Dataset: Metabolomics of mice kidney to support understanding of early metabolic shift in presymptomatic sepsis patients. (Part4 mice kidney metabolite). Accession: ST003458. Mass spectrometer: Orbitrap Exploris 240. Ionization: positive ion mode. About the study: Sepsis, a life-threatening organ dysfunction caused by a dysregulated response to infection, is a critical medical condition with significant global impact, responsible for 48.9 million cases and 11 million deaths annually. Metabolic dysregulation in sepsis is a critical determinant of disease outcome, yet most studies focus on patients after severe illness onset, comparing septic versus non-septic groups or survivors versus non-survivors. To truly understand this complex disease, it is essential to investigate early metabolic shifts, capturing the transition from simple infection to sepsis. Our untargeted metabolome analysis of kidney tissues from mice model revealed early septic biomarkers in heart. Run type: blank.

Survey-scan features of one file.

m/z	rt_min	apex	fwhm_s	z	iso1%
776.254	7.30	5.4e5	4	-	-
227.092	7.30	5.0e5	3	-	-
776.411	7.30	4.9e5	3	-	-
226.191	7.30	4.5e5	3	-	-
195.138	7.30	3.9e5	7	-	-
213.149	7.30	3.0e5	28	-	-
867.518	7.30	2.9e5	4	-	-
776.042	7.30	2.7e5	4	-	-
867.458	7.30	1.7e5	5	-	-
205.086	7.30	9.6e4	11	-	-
450.825	7.30	9.5e4	7	-	-
776.095	7.31	4.1e5	4	-	-
737.640	7.31	2.9e5	3	-	-
737.491	7.31	2.8e5	4	-	-
867.280	7.31	2.3e5	4	-	-
137.096	7.31	2.1e5	20	-	-
225.149	7.31	1.3e5	11	-	-
230.175	7.31	1.3e5	4	-	-
253.142	7.31	9.4e4	21	-	-
173.117	7.32	3.9e5	7	-	-
154.123	7.32	2.7e5	4	-	-
213.112	7.33	2.0e5	3	-	-
97.065	7.33	1.3e5	54	-	-
279.102	7.33	9.9e4	8	-	-
163.039	7.36	3.4e5	3	-	-
228.150	7.36	2.8e5	3	-	-
186.149	7.37	5.0e5	5	-	-
240.157	7.37	2.5e5	3	-	-
855.528	7.37	2.1e5	7	-	-
227.212	7.38	5.1e5	3	-	-
341.244	7.38	4.6e5	3	-	-
87.044	7.38	2.5e5	7	-	-
191.143	7.38	1.7e5	5	-	-
69.070	7.38	1.6e5	3	-	-
334.178	7.39	5.9e5	3	-	-
165.127	7.39	5.5e5	4	-	-
85.065	7.39	3.4e5	4	-	-
133.086	7.39	2.8e5	4	-	-
215.164	7.39	2.7e5	3	-	-
139.112	7.39	1.4e5	19	-	-
113.096	7.40	5.3e5	3	-	-
119.085	7.40	3.7e5	3	-	-
187.133	7.41	2.9e5	5	-	-
199.180	7.42	3.0e5	10	-	-
88.021	7.43	2.7e5	3	-	-
118.979	7.44	1.4e5	5	-	-
331.209	7.47	2.3e5	3	-	-
255.157	7.48	5.9e5	3	-	-
167.107	7.49	4.5e5	18	-	-
225.148	7.50	1.4e5	5	-	-
181.122	7.51	2.0e5	30	-	-
293.196	7.52	4.7e5	4	-	-
159.982	7.52	1.5e5	13	-	-
100.076	7.53	1.9e5	10	-	-
215.128	7.53	1.7e5	3	-	-
179.107	7.53	1.5e5	8	-	-
88.021	7.54	5.1e5	3	-	-
241.141	7.54	2.0e5	3	-	-
684.418	7.59	4.5e5	3	-	-
179.143	7.59	2.8e5	11	-	-
264.873	7.59	2.4e5	19	-	-
215.164	7.59	2.3e5	10	-	-
183.078	7.59	1.8e5	6	-	-
247.130	7.60	5.9e5	4	-	-
238.179	7.61	4.8e5	6	-	-
225.110	7.61	4.4e5	5	-	-
125.096	7.61	1.6e5	7	-	-
251.185	7.61	1.5e5	8	-	-
99.044	7.61	1.4e5	7	-	-
217.143	7.62	2.9e5	6	-	-
165.091	7.62	1.4e5	5	-	-
88.021	7.63	2.9e5	3	-	-
326.163	7.63	2.7e5	5	-	-
222.113	7.63	1.6e5	7	-	-
226.141	7.64	1.9e5	19	-	-
593.370	7.65	4.3e5	3	-	-
223.133	7.65	3.9e5	3	-	-
311.183	7.65	2.6e5	7	-	-
271.190	7.65	2.3e5	6	-	-
226.952	7.65	2.3e5	82	-	-
205.122	7.65	2.1e5	3	-	-
237.148	7.65	1.8e5	7	-	-
251.200	7.65	1.7e5	7	-	-
187.133	7.66	4.5e5	4	-	-
201.149	7.66	3.1e5	8	-	-
137.096	7.66	3.0e5	5	-	-
209.115	7.66	2.7e5	3	-	-
261.110	7.68	3.8e5	3	-	-
536.406	7.68	2.8e5	3	-	-
240.196	7.68	2.1e5	4	-	-
231.159	7.68	1.4e5	3	-	-
239.128	7.69	4.0e5	3	-	-
682.291	7.69	2.9e5	7	-	-
223.169	7.69	1.4e5	6	-	-
436.254	7.70	2.2e5	3	-	-
372.244	7.70	1.9e5	6	-	-
117.091	7.70	1.8e5	3	-	-
365.303	7.70	1.8e5	6	-	-
677.335	7.71	1.8e5	5	-	-
194.116	7.71	1.6e5	7	-	-
267.195	7.72	4.8e5	5	-	-
251.128	7.72	3.0e5	3	-	-
233.117	7.72	2.9e5	5	-	-
256.191	7.72	2.2e5	4	-	-
253.180	7.72	1.6e5	5	-	-
100.076	7.72	1.6e5	7	-	-
192.138	7.73	5.1e5	3	-	-
246.222	7.74	4.2e5	3	-	-
199.180	7.74	4.0e5	5	-	-
97.065	7.74	1.7e5	10	-	-
289.141	7.75	4.4e5	7	-	-
203.086	7.75	3.8e5	14	-	-
210.185	7.75	3.7e5	2	-	-
97.101	7.75	3.5e5	3	-	-
133.101	7.75	3.0e5	4	-	-
151.148	7.75	2.8e5	4	-	-
382.837	7.75	2.6e5	80	-	-
85.065	7.75	2.5e5	10	-	-
121.101	7.75	2.4e5	20	-	-
830.581	7.75	2.3e5	7	-	-
119.086	7.75	2.2e5	4	-	-
139.112	7.75	2.2e5	13	-	-
141.091	7.75	2.2e5	18	-	-
118.979	7.75	1.9e5	70	-	-
658.288	7.76	3.2e5	3	-	-
617.357	7.78	4.9e5	3	-	-
255.158	7.78	4.4e5	8	-	-
127.112	7.78	3.4e5	4	-	-
123.080	7.79	2.6e5	44	-	-
450.825	7.79	1.8e5	70	-	-
237.185	7.79	1.7e5	5	-	-
217.143	7.80	2.4e5	5	-	-
191.164	7.81	5.4e5	3	-	-
219.138	7.81	5.0e5	4	-	-
236.907	7.81	3.2e5	89	-	-
203.107	7.81	2.3e5	3	-	-
269.174	7.81	2.0e5	20	-	-
365.303	7.81	1.9e5	10	-	-
191.143	7.82	1.3e5	3	-	-
240.196	7.83	4.9e5	3	-	-
215.164	7.83	4.3e5	5	-	-
201.149	7.83	3.9e5	3	-	-
183.138	7.83	3.2e5	17	-	-
217.122	7.83	1.9e5	3	-	-
229.143	7.83	1.6e5	4	-	-
211.133	7.83	1.6e5	20	-	-
119.959	7.83	1.4e5	59	-	-
87.077	7.84	2.4e5	32	-	-
100.076	7.84	2.4e5	8	-	-
200.165	7.84	1.6e5	6	-	-
173.117	7.84	1.5e5	58	-	-
81.070	7.85	5.3e5	4	-	-
237.147	7.85	4.9e5	4	-	-
137.132	7.85	3.2e5	3	-	-
185.154	7.85	2.5e5	7	-	-
99.044	7.85	2.1e5	8	-	-
442.338	7.85	2.0e5	3	-	-
317.243	7.86	5.7e5	3	-	-
102.091	7.86	3.1e5	5	-	-
281.174	7.86	1.7e5	16	-	-
254.994	7.87	6.0e5	4	-	-
350.987	7.87	5.9e5	3	-	-
98.984	7.87	5.5e5	3	-	-
90.977	7.87	3.9e5	90	-	-
268.238	7.87	2.2e5	5	-	-
153.127	7.87	1.5e5	12	-	-
174.128	7.87	1.4e5	60	-	-
88.112	7.87	1.2e5	10	-	-
191.107	7.87	1.1e5	5	-	-
176.989	7.88	4.3e5	3	-	-
244.206	7.88	3.6e5	3	-	-
116.107	7.88	1.6e5	58	-	-
325.199	7.88	1.4e5	8	-	-
172.152	7.88	1.3e5	9	-	-
227.127	7.88	1.2e5	14	-	-
193.122	7.88	1.1e5	13	-	-
392.228	7.89	5.7e5	3	-	-
226.141	7.89	1.8e5	58	-	-
203.081	7.89	1.2e5	24	-	-
207.138	7.89	9.8e4	8	-	-
415.212	7.91	2.6e5	3	-	-
253.143	7.91	2.2e5	6	-	-
223.117	7.91	1.8e5	60	-	-
266.139	7.92	4.8e5	3	-	-
308.186	7.92	3.9e5	3	-	-
179.143	7.92	1.9e5	9	-	-
278.888	7.92	1.5e5	59	-	-
127.956	7.92	1.3e5	4	-	-
242.212	7.93	5.6e5	4	-	-
210.185	7.93	2.5e5	3	-	-
221.154	7.93	2.0e5	14	-	-
135.117	7.93	1.1e5	3	-	-
286.201	7.94	1.9e5	3	-	-
181.159	7.94	1.5e5	9	-	-
115.039	7.94	1.0e5	5	-	-
283.190	7.95	1.3e5	3	-	-
256.300	7.95	1.3e5	3	-	-
396.274	7.96	3.1e5	3	-	-
163.075	7.96	2.0e5	5	-	-
207.174	7.96	1.8e5	31	-	-
